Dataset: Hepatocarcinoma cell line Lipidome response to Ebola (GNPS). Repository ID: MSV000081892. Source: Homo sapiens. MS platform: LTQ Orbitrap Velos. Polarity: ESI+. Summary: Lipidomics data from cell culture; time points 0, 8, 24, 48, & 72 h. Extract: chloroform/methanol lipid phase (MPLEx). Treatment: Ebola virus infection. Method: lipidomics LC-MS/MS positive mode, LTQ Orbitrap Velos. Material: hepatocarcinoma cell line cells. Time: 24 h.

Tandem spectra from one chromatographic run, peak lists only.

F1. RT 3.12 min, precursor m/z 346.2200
very strong (> 70 %)	329.199
strong (30–70 %)	113.098
medium (10–30 %)	328.160	202.220	203.217	201.170
weak (≤ 10 %)	274.338	118.092	311.168	269.234	123.126

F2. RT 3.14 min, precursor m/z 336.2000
very strong (> 70 %)	318.275	319.209
medium (10–30 %)	123.079	301.148	276.312	157.121	300.241	113.078
weak (≤ 10 %)	164.093	294.091	258.241	101.063	115.106	177.221	261.100	248.257	292.146	291.161

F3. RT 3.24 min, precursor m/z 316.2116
very strong (> 70 %)	299.120
strong (30–70 %)	146.098
medium (10–30 %)	239.160	298.197	281.150
weak (≤ 10 %)	189.196	221.251	253.237

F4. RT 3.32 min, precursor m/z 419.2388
very strong (> 70 %)	123.081	113.060	401.272	109.100
strong (30–70 %)	359.184	97.065	134.895	176.937	163.171	268.793	401.329	140.176	331.834	119.911	128.958	406.235

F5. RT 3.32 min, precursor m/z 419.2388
very strong (> 70 %)	401.257
strong (30–70 %)	402.231
medium (10–30 %)	383.354	359.298	373.248	384.334	361.243
weak (≤ 10 %)	275.136	197.109	377.288	345.325	279.202	400.361	157.118	99.124	123.146	331.338	321.146

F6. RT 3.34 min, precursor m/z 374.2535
very strong (> 70 %)	374.254	146.118
strong (30–70 %)	113.060

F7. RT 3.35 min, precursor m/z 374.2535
very strong (> 70 %)	146.119
medium (10–30 %)	113.047	357.242

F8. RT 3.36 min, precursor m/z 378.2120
very strong (> 70 %)	360.071	361.174
strong (30–70 %)	99.046	157.104	248.142	113.055	97.078	115.024
medium (10–30 %)	101.076	141.141	343.257	125.056	257.057	95.050	91.104	137.155
weak (≤ 10 %)	193.133	301.292

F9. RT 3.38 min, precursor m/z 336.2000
very strong (> 70 %)	318.242
strong (30–70 %)	319.255
medium (10–30 %)	276.212	222.152	164.187	101.054
weak (≤ 10 %)	115.124	290.261	162.194	207.126	210.260	292.355	109.123	179.129	144.155	157.040	317.246	248.235

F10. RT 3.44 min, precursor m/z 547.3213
very strong (> 70 %)	529.211
strong (30–70 %)	530.282	417.217	512.305
medium (10–30 %)	487.249	449.128	311.244	489.242	503.349	459.173	511.405	470.318	427.221	538.798	501.382
weak (≤ 10 %)	496.344	447.330	429.305

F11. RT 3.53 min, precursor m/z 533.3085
very strong (> 70 %)	515.386
strong (30–70 %)	524.866	516.287	473.238	403.223	498.362
medium (10–30 %)	514.694	435.138	445.319	413.262	521.898	475.296	343.177	497.431	457.361	471.248	123.042	255.103

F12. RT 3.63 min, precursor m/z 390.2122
very strong (> 70 %)	373.097
strong (30–70 %)	113.028
medium (10–30 %)	185.061
weak (≤ 10 %)	355.205

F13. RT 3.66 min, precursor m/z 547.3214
very strong (> 70 %)	529.187
strong (30–70 %)	530.308	417.189
medium (10–30 %)	487.220	449.185	489.192	459.298	512.310	515.217	511.388	501.462	538.207
weak (≤ 10 %)	485.402	311.232	503.360	345.218	427.158	313.177

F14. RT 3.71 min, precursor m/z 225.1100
very strong (> 70 %)	153.096	81.072
strong (30–70 %)	207.124
medium (10–30 %)	99.093	179.218	125.104
weak (≤ 10 %)	165.120	189.206	107.143	111.130	183.169	123.087	167.090	137.057	151.117

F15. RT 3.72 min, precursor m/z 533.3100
very strong (> 70 %)	515.417
strong (30–70 %)	524.938	516.349	473.384	403.312
medium (10–30 %)	445.243	475.347	514.739	498.348	435.238	489.401	413.287	487.449	360.226	497.505	343.066
weak (≤ 10 %)	459.215	477.306

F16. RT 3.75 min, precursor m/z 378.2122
very strong (> 70 %)	360.228	361.085
strong (30–70 %)	99.114	113.101	115.095	141.041	97.132	111.130	157.155
medium (10–30 %)	248.080	101.054	131.048	359.310	142.145	137.072	343.245	159.077	95.131

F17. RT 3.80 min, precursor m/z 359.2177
very strong (> 70 %)	341.247
medium (10–30 %)	342.144	313.191	299.125	301.286	323.292
weak (≤ 10 %)	271.172	285.291	258.981	324.137	231.246	195.140	177.170	197.102	263.301	217.099	193.176	137.073

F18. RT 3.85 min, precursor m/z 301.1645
very strong (> 70 %)	240.233
strong (30–70 %)	135.973

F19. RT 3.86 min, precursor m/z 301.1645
very strong (> 70 %)	283.236
strong (30–70 %)	113.090	211.111
medium (10–30 %)	284.197	153.133	240.223	241.193	185.236	137.078	205.147	151.101	243.253	167.196	203.119	246.867	273.294
weak (≤ 10 %)	225.142	157.997

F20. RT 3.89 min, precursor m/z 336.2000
very strong (> 70 %)	318.242
strong (30–70 %)	319.195
medium (10–30 %)	222.228	278.205	97.113	269.208	300.227	276.238
weak (≤ 10 %)	273.199	248.258	208.165	301.333	115.156	290.204	141.087	113.065	294.235	308.312

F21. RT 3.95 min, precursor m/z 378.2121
very strong (> 70 %)	99.108	360.293	361.233	157.095
strong (30–70 %)	248.226	113.063	111.060	141.090	123.159	137.156	155.197
medium (10–30 %)	318.256	343.305	109.118	171.132	231.090	95.118	139.018

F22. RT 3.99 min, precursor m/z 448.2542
very strong (> 70 %)	431.232
strong (30–70 %)	318.208	430.427
medium (10–30 %)	169.052	413.238	113.028	115.006	97.059	157.135	371.268	99.128	123.104	141.066	109.147	429.416
weak (≤ 10 %)	204.196	187.129	111.061

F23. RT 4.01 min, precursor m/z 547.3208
very strong (> 70 %)	529.391
strong (30–70 %)	530.304	417.373	487.152
medium (10–30 %)	515.307	528.658	512.323	449.202	489.289	503.448	511.326	341.225	459.355	427.319	311.217	470.146	357.141	501.353

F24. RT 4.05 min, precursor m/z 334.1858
very strong (> 70 %)	317.183
strong (30–70 %)	316.242	169.124	171.139	97.091	101.028	113.102
medium (10–30 %)	99.108	157.041	115.047	109.083	141.165	167.104	204.148	299.098	123.107	149.073	274.158

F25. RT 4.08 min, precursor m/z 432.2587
very strong (> 70 %)	415.209
medium (10–30 %)	397.298	414.436
weak (≤ 10 %)	302.156	113.117	157.036	355.246	123.097	127.047	381.344	111.149	99.107	171.186	169.073

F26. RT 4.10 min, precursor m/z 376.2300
very strong (> 70 %)	359.195
strong (30–70 %)	341.101	157.068	358.380	99.067
medium (10–30 %)	113.033
weak (≤ 10 %)	299.217	169.068	115.125	111.115	171.153	141.071	357.406

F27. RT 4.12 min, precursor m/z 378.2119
very strong (> 70 %)	361.249	360.408
strong (30–70 %)	97.125	113.153	99.026	157.174	111.092	115.083	141.063	101.141	248.251
medium (10–30 %)	123.098	85.098	315.249	155.154	342.079	171.216	137.166

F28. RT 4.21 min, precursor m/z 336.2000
very strong (> 70 %)	318.279
strong (30–70 %)	319.232
medium (10–30 %)	300.184	222.266	276.135
weak (≤ 10 %)	301.144	141.110	290.273	292.324	248.181	163.114	111.107	195.138	185.224	308.308	164.174	272.325	179.177

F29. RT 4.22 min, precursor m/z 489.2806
very strong (> 70 %)	471.233	480.861
strong (30–70 %)	472.347
medium (10–30 %)	359.214	429.210	454.208	431.321	401.277	453.332	391.231	445.432	369.137	283.133
weak (≤ 10 %)	455.341	389.213	193.162	427.311	197.098

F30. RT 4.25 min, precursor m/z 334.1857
very strong (> 70 %)	317.201	316.140
strong (30–70 %)	115.132	97.117	169.135
medium (10–30 %)	101.105	171.097	157.089	299.160	167.134	113.096	99.067	149.145	298.220	123.151	109.149	276.148	131.066

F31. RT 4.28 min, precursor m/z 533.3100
very strong (> 70 %)	515.295
strong (30–70 %)	516.288	524.811	403.363
medium (10–30 %)	473.326	477.320	498.400	475.225	459.266	343.058	489.435	487.422	445.468	435.139	359.256	457.471	497.405	327.313

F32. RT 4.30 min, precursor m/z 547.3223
very strong (> 70 %)	529.418
strong (30–70 %)	530.339	417.244
medium (10–30 %)	487.316	512.418	515.286	489.484	511.428	449.205	459.400
weak (≤ 10 %)	471.460	311.318	341.188	405.302	255.184	485.408	501.400	433.252

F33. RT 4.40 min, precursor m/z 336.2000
very strong (> 70 %)	318.292
strong (30–70 %)	319.221
medium (10–30 %)	115.054	276.235	300.262	222.270
weak (≤ 10 %)	248.182	131.106	111.074	285.226	290.263	99.132	274.284	278.257	204.082	223.234	194.149	258.249

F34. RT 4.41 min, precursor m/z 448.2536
very strong (> 70 %)	392.168
medium (10–30 %)	391.115	431.322	318.237
weak (≤ 10 %)	430.485	169.083	413.308	429.443	99.032	123.055

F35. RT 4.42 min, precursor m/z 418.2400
very strong (> 70 %)	401.191
strong (30–70 %)	383.184
medium (10–30 %)	400.273	99.095	341.273	123.130
weak (≤ 10 %)	157.027	358.219	153.104	97.081	111.061	288.096	355.168	115.055	382.361	109.070	373.193	137.102

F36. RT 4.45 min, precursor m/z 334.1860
very strong (> 70 %)	317.176
strong (30–70 %)	316.304	97.129	115.126	171.108
medium (10–30 %)	101.090	169.103	167.087	113.099	149.152	299.196	123.128	109.129	99.108	204.163	157.119
weak (≤ 10 %)	111.148	274.205

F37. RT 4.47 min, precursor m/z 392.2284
very strong (> 70 %)	374.323	375.248
strong (30–70 %)	357.277	113.093
medium (10–30 %)	99.086	97.067	157.138	373.377	115.102	111.118	123.056	329.192	356.286	332.248	169.166	262.231
weak (≤ 10 %)	346.256	149.142

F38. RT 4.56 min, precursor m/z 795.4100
very strong (> 70 %)	331.235	185.129
strong (30–70 %)	795.409	187.144
medium (10–30 %)	199.145
weak (≤ 10 %)	116.071	256.203

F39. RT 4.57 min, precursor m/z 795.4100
very strong (> 70 %)	331.250
strong (30–70 %)	609.346
medium (10–30 %)	185.110	187.120
weak (≤ 10 %)	663.411

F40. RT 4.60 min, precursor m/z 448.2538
very strong (> 70 %)	431.254
strong (30–70 %)	430.390	169.038	318.225
medium (10–30 %)	413.277	99.038	115.041	123.131	157.138	141.084	371.235	392.148	429.373	113.105	109.096	204.174	229.115
weak (≤ 10 %)	111.051

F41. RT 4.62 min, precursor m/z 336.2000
very strong (> 70 %)	318.265
strong (30–70 %)	319.256
medium (10–30 %)	300.336	222.275	99.135
weak (≤ 10 %)	276.209	157.082	248.237	123.092	113.116	164.127	206.229	162.130	262.252	290.249	137.179	278.230	149.123

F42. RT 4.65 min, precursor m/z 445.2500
very strong (> 70 %)	427.283	428.280
strong (30–70 %)	429.137	436.799
medium (10–30 %)	385.133	410.359	409.320	313.119	399.348	357.102	387.263	347.144
weak (≤ 10 %)	403.297	329.191	401.392	311.092	371.262	383.325

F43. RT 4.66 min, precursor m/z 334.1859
very strong (> 70 %)	317.207
strong (30–70 %)	316.288	113.154	101.077
medium (10–30 %)	306.339	115.049	149.146	169.212	99.134	171.066	299.240	167.200	157.150	139.151	155.152	109.139	141.150	123.166

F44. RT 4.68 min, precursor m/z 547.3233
very strong (> 70 %)	529.398
strong (30–70 %)	530.384	417.289
medium (10–30 %)	487.241	512.408	515.221	528.584	449.228	489.308	459.370	473.317	343.197	471.267	538.301	511.355	311.262	362.344
weak (≤ 10 %)	447.280

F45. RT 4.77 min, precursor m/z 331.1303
very strong (> 70 %)	275.077
strong (30–70 %)	175.023	231.102
medium (10–30 %)	313.202	83.044
weak (≤ 10 %)	185.201	226.999	181.076	314.221	271.218

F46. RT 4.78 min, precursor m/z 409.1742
very strong (> 70 %)	391.245
medium (10–30 %)	349.245	390.320	363.296	373.359	321.233
weak (≤ 10 %)	351.159	279.181	123.047	237.079	295.164	223.121	181.107	347.324	209.182	309.251	335.244

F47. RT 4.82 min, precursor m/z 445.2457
very strong (> 70 %)	427.306
strong (30–70 %)	428.195	429.160
medium (10–30 %)	436.909	357.258	409.413	387.314	313.137	384.850	255.251
weak (≤ 10 %)	410.237	403.387	237.155	389.217	251.167	325.107	401.167	347.130

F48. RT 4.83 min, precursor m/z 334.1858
very strong (> 70 %)	317.179	316.232
strong (30–70 %)	169.190
medium (10–30 %)	113.044	100.970	149.027	171.140	298.949	99.115	97.088	156.166	167.089	157.074	204.177	123.053	274.243	141.089	109.141

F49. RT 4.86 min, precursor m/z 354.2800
very strong (> 70 %)	103.051
strong (30–70 %)	175.095
medium (10–30 %)	337.242	336.321

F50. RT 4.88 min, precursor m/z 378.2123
very strong (> 70 %)	99.031	360.175	248.199
strong (30–70 %)	361.177	113.135	115.042	157.076	141.049	101.069
medium (10–30 %)	111.122	123.086	343.169	125.048	155.134	290.292	142.033	262.113	139.165

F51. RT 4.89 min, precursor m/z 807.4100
very strong (> 70 %)	732.446
strong (30–70 %)	343.237	199.125
medium (10–30 %)	661.352	201.130	663.361
weak (≤ 10 %)	706.413

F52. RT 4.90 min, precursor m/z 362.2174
very strong (> 70 %)	345.174
medium (10–30 %)	344.281	99.108	113.049	157.125	101.111	327.163	115.145	123.111	111.114
weak (≤ 10 %)	215.078	232.283	95.086	295.278	343.309	109.050	141.072	137.099

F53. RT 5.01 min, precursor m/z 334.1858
very strong (> 70 %)	317.140	316.238
strong (30–70 %)	171.146	169.155	101.137
medium (10–30 %)	113.136	167.080	115.136	157.198	99.056	149.079	123.112	274.243	111.132	299.220	141.154
weak (≤ 10 %)	298.361	127.158

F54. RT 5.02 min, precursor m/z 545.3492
very strong (> 70 %)	527.251
strong (30–70 %)	528.405
medium (10–30 %)	510.398	485.117	415.297	447.092	509.291	487.390	457.251	469.301	441.382	355.191	471.431	499.441	357.268
weak (≤ 10 %)	413.393	468.343	123.094

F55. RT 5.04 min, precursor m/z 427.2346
very strong (> 70 %)	409.289
strong (30–70 %)	315.221	297.147	367.305	381.335	185.145
medium (10–30 %)	410.295	295.113	353.119	269.166	183.054	339.197	255.192	391.344	137.123	369.306	195.014	311.195

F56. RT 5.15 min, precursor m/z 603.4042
very strong (> 70 %)	545.338
strong (30–70 %)	585.401	586.417

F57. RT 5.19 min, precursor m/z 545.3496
very strong (> 70 %)	527.274
strong (30–70 %)	528.375
medium (10–30 %)	415.271	357.281	485.430	510.255	457.340	501.319	328.284	489.197	487.462
weak (≤ 10 %)	469.416	499.340	399.221	387.181	425.287	273.234	123.120

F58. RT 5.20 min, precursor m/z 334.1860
very strong (> 70 %)	317.221
strong (30–70 %)	316.220	97.136	115.101
medium (10–30 %)	169.168	171.086	109.141	167.161	113.097	155.136	299.185	99.127	243.047	204.190	274.204	123.110	298.340	111.136

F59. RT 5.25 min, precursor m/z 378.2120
very strong (> 70 %)	360.253	99.014
strong (30–70 %)	361.148	248.225	115.053	157.100	113.067	123.083
medium (10–30 %)	142.162	141.042	359.240	109.145	290.248	155.148	231.197	343.262	311.175	289.332

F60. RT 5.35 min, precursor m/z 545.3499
very strong (> 70 %)	527.541
strong (30–70 %)	528.398
medium (10–30 %)	526.679	311.255	227.231	441.230	385.386	425.394	439.413	401.193	457.178	499.521	243.172	536.929	485.421	241.142	255.080	501.275

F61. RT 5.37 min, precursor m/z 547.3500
very strong (> 70 %)	252.096	192.245	399.887	478.083	455.751	261.842	392.947	465.688

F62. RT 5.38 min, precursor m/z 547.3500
very strong (> 70 %)	529.393
strong (30–70 %)	362.319	530.360
medium (10–30 %)	417.176	361.318	487.520	489.412	459.322
weak (≤ 10 %)	511.350	471.347	501.379	503.374	311.337	515.331	512.292	528.348	357.193	485.446

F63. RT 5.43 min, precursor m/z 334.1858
very strong (> 70 %)	317.147	316.210
medium (10–30 %)	97.092	109.115	171.093	101.107	113.118	306.327	167.128	299.195	169.191	157.207	115.151	271.091	155.176	149.078	298.356
weak (≤ 10 %)	204.074

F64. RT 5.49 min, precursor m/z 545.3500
very strong (> 70 %)	527.491	415.347
strong (30–70 %)	526.576
medium (10–30 %)	357.270	510.376	481.398	315.172	327.392	501.663	235.175	325.257	281.223	528.457	425.236	461.361	323.375	265.275	427.353

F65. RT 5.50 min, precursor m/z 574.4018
very strong (> 70 %)	556.478	557.431
medium (10–30 %)	539.325	497.311
weak (≤ 10 %)	555.548	444.230	401.289	195.236

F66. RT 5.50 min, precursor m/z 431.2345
very strong (> 70 %)	375.172
strong (30–70 %)	319.110
weak (≤ 10 %)	263.047

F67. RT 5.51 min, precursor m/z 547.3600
very strong (> 70 %)	547.355
medium (10–30 %)	127.911	432.068	295.281	226.088	170.821	188.965	400.200	348.236	421.173	186.116	173.225	179.019	121.163	133.178	110.890

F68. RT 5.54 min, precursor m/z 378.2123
very strong (> 70 %)	360.408	361.241	113.100
strong (30–70 %)	248.220	115.038	157.138	322.200	111.040	97.074	123.148	109.149	321.211	155.104	137.154	101.100
medium (10–30 %)	142.176	141.170	318.187

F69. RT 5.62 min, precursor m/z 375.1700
very strong (> 70 %)	319.110
strong (30–70 %)	375.173	263.047

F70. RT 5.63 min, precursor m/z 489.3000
very strong (> 70 %)	377.179
strong (30–70 %)	376.176
medium (10–30 %)	433.240	375.174
weak (≤ 10 %)	320.114	432.244	321.114

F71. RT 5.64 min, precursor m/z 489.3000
very strong (> 70 %)	433.270
strong (30–70 %)	432.337
medium (10–30 %)	377.175
weak (≤ 10 %)	376.194	431.435

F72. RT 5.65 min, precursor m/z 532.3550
very strong (> 70 %)	487.274
medium (10–30 %)	431.205
weak (≤ 10 %)	515.304

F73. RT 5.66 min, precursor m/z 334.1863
very strong (> 70 %)	317.238	316.229
strong (30–70 %)	97.091	171.168	169.180	115.147
medium (10–30 %)	274.161	113.112	111.135	167.181	99.100	109.150	125.131	306.679	299.222	288.223	187.241	194.250

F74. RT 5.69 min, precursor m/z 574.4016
very strong (> 70 %)	557.396	556.438
strong (30–70 %)	539.356
medium (10–30 %)	444.269	401.306	555.376	497.387	511.393
weak (≤ 10 %)	443.270	487.427	529.430	521.135	574.400	515.487	479.407	209.132	258.235	513.459
